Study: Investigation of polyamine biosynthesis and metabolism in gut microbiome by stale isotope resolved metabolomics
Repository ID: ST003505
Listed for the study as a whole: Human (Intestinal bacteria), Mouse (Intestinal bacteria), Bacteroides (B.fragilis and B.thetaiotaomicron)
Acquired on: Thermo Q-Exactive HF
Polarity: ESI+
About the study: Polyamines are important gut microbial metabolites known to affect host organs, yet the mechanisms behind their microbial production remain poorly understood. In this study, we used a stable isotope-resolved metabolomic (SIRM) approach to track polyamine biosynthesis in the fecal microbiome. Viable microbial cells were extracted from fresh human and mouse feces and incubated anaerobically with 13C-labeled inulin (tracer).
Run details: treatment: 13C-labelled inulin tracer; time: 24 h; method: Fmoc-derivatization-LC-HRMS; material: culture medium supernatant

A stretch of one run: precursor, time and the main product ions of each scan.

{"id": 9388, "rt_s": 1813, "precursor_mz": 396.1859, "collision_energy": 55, "peak_list": [[58.034,711],[58.885,613],[77.600,689],[87.545,760],[92.099,730],[100.275,672],[219.642,771],[343.431,1000],[353.944,872]]}

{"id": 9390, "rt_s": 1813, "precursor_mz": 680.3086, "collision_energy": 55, "peak_list": [[53.958,697],[63.030,740],[430.112,927],[449.665,936],[496.268,871],[534.587,1000]]}

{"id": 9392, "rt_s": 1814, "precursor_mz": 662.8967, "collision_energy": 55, "peak_list": [[50.312,752],[59.358,702],[70.768,729],[104.066,824],[158.141,764],[188.413,905],[261.839,1000]]}

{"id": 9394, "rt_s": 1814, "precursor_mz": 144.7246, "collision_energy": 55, "peak_list": [[78.063,993],[90.271,930],[94.456,1000]]}

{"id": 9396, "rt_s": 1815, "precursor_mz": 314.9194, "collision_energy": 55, "peak_list": [[50.709,966],[51.656,795],[56.589,1000],[60.795,799],[60.974,820],[82.266,830],[96.662,839],[100.452,785],[123.284,863],[129.391,938],[168.842,891],[179.421,970]]}

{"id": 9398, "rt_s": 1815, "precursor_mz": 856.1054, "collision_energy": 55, "peak_list": [[308.260,931],[321.820,894],[712.282,1000],[714.571,871],[783.468,963]]}

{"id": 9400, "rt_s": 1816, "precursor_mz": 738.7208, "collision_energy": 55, "peak_list": [[68.957,880],[69.937,768],[72.051,708],[85.100,844],[133.091,878],[235.244,837],[342.784,829],[378.867,911],[387.437,793],[404.678,983],[438.952,1000]]}

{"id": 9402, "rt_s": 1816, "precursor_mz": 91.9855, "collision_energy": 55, "peak_list": [[64.172,1000],[68.773,941]]}

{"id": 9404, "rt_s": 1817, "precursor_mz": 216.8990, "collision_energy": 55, "peak_list": [[55.604,913],[65.563,842],[75.396,807],[80.113,853],[107.145,965],[126.376,965],[175.459,1000]]}

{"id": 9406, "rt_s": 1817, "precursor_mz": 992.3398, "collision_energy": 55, "peak_list": [[74.990,639],[93.990,730],[446.255,878],[517.534,973],[545.601,762],[797.141,1000],[954.753,975]]}

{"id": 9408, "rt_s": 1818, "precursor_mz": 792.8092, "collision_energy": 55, "peak_list": [[59.920,798],[59.945,811],[121.053,789],[160.960,851],[234.890,1000],[294.321,998],[371.961,972],[451.452,941],[475.942,966],[789.980,977]]}

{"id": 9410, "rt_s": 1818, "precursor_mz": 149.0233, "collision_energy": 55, "peak_list": [[50.684,723],[86.019,807],[86.910,780],[101.763,964],[146.770,1000]]}

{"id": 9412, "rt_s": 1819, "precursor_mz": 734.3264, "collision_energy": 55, "peak_list": [[54.941,700],[59.993,717],[118.943,777],[324.199,884],[500.428,1000],[570.115,910]]}

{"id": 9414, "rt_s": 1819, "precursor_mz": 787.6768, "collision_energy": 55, "peak_list": [[112.605,805],[219.957,1000],[687.574,906]]}

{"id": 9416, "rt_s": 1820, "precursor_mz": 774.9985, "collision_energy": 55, "peak_list": [[131.054,890],[275.041,884],[413.309,913],[438.403,885],[547.116,1000]]}

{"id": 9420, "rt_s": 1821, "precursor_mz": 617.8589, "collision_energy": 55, "peak_list": [[90.959,717],[124.990,762],[139.029,602],[157.944,699],[187.153,1000],[282.124,718],[333.778,707],[392.925,866],[396.970,722]]}

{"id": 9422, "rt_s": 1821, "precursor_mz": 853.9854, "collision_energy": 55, "peak_list": [[91.057,895],[123.147,791],[146.912,867],[169.007,943],[170.200,843],[308.965,822],[616.610,999],[787.832,1000]]}

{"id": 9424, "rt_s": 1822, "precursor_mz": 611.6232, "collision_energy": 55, "peak_list": [[58.139,789],[60.501,787],[64.995,866],[70.847,775],[71.098,915],[74.159,744],[115.541,830],[158.332,1000],[291.654,755],[609.958,839]]}

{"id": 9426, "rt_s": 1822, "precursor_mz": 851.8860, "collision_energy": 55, "peak_list": [[182.799,918],[412.911,991],[466.023,915],[607.228,1000],[737.850,970]]}

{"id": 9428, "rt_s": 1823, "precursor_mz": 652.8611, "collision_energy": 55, "peak_list": [[157.205,827],[282.173,787],[624.749,1000],[637.168,922]]}

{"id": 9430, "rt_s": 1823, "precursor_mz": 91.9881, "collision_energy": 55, "peak_list": [[58.859,1000],[61.789,904],[65.181,896],[69.417,968]]}

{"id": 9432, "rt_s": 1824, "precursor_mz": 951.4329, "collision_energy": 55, "peak_list": [[72.947,795],[79.086,756],[156.897,842],[449.683,967],[557.872,1000],[702.961,899]]}

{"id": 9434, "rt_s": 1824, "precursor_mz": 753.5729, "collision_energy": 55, "peak_list": [[60.936,809],[147.055,966],[447.268,938],[509.265,966],[644.958,1000]]}

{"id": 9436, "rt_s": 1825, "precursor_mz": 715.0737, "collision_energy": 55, "peak_list": [[87.965,764],[356.127,761],[371.211,866],[414.910,1000]]}

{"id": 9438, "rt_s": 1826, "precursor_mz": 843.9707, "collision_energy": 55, "peak_list": [[65.090,765],[75.890,714],[109.869,681],[264.324,766],[426.682,827],[602.659,1000],[638.624,803]]}

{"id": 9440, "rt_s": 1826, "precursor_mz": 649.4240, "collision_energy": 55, "peak_list": [[65.963,776],[70.328,746],[71.612,704],[77.331,792],[108.278,825],[154.520,819],[156.760,917],[267.440,831],[357.479,1000],[465.122,912],[578.000,997]]}

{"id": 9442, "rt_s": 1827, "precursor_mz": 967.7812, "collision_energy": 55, "peak_list": [[79.885,893],[83.037,829],[112.056,700],[269.940,745],[281.902,965],[638.555,1000]]}

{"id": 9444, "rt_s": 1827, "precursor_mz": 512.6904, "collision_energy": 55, "peak_list": [[155.876,746],[171.101,869],[181.035,805],[192.922,849],[238.867,997],[315.312,959],[405.962,958],[406.021,1000]]}

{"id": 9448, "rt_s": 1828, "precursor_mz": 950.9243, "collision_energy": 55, "peak_list": [[68.401,819],[73.314,854],[74.323,921],[88.765,900],[95.371,951],[148.761,897],[294.226,992],[304.003,1000],[452.508,991]]}

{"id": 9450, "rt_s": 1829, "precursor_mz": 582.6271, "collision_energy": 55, "peak_list": [[53.047,672],[66.249,700],[66.263,823],[69.547,796],[77.829,681],[79.533,701],[98.619,780],[269.022,1000],[393.194,993]]}

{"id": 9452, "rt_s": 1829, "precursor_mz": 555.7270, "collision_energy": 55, "peak_list": [[52.001,729],[64.077,760],[186.950,946],[236.792,945],[352.281,1000],[451.306,990]]}

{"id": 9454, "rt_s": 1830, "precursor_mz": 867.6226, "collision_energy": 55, "peak_list": [[178.211,799],[205.157,770],[408.723,948],[655.976,1000],[661.008,835],[737.889,868]]}

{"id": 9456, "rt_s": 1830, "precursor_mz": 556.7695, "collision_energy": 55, "peak_list": [[112.138,679],[173.967,646],[189.994,886],[360.050,1000],[416.659,806]]}

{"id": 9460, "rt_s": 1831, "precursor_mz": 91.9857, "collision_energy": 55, "peak_list": [[51.029,982],[58.629,945],[60.329,1000],[65.829,938],[70.014,979]]}

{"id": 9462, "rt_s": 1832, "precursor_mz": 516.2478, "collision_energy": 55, "peak_list": [[51.991,751],[81.390,918],[104.486,998],[111.740,892],[130.877,1000],[181.586,922]]}

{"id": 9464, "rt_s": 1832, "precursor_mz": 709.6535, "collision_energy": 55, "peak_list": [[52.052,768],[56.948,770],[67.923,852],[281.106,1000]]}

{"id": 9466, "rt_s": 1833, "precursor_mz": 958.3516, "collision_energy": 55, "peak_list": [[75.173,761],[156.078,931],[158.781,835],[176.155,909],[182.755,1000],[208.151,872],[268.557,964]]}

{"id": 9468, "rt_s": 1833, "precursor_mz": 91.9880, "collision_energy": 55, "peak_list": [[54.807,939],[57.666,1000]]}

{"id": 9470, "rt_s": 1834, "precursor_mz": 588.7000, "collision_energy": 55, "peak_list": [[85.968,891],[93.972,879],[105.958,931],[153.156,841],[172.026,1000]]}

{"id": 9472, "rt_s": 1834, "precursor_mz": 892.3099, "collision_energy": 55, "peak_list": [[67.507,760],[93.279,771],[94.846,871],[95.286,728],[114.268,846],[120.053,917],[152.587,834],[252.732,833],[389.906,1000]]}

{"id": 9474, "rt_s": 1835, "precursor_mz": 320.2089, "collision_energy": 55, "peak_list": [[59.969,989],[96.088,1000],[97.003,794],[185.087,941]]}

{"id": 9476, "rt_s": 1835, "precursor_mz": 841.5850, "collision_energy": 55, "peak_list": [[92.026,1000],[118.150,768],[119.901,853],[122.862,776],[144.992,892],[264.790,909],[270.006,951],[376.168,920],[522.240,944],[835.883,920]]}

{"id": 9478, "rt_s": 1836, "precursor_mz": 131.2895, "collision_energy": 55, "peak_list": [[51.160,761],[55.931,730],[60.519,829],[66.089,1000],[71.225,802],[76.322,855],[81.587,855],[86.792,879],[99.438,913],[99.681,839]]}

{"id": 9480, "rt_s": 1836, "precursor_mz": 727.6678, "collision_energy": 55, "peak_list": [[53.074,615],[53.590,611],[68.846,696],[74.340,791],[97.429,772],[427.034,1000]]}

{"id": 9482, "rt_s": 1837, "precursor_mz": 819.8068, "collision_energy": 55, "peak_list": [[66.988,663],[241.206,854],[252.724,907],[329.200,863],[349.130,1000],[409.313,843],[781.729,972]]}

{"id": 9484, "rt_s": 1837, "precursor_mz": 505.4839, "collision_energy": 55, "peak_list": [[105.347,879],[108.673,897],[133.923,996],[192.382,832],[197.987,1000]]}

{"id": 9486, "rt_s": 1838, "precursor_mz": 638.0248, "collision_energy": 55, "peak_list": [[109.937,884],[299.154,933],[385.290,848],[493.303,928],[495.658,850],[536.859,1000]]}

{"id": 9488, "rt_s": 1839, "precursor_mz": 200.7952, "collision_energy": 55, "peak_list": [[50.600,890],[53.122,730],[71.182,745],[81.180,849],[112.983,923],[149.712,1000],[153.947,957],[161.842,915]]}

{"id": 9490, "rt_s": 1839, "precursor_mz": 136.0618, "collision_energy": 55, "peak_list": [[59.238,827],[60.075,852],[76.325,947],[79.676,920],[97.776,1000]]}

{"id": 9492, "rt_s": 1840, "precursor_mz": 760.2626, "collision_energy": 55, "peak_list": [[74.778,908],[80.597,734],[119.295,788],[124.458,769],[126.017,820],[157.242,1000],[281.657,924],[393.883,917],[394.105,840]]}

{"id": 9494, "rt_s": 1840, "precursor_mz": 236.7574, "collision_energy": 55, "peak_list": [[54.185,821],[68.925,815],[74.639,849],[85.783,1000],[99.678,900],[108.077,890],[114.974,927]]}
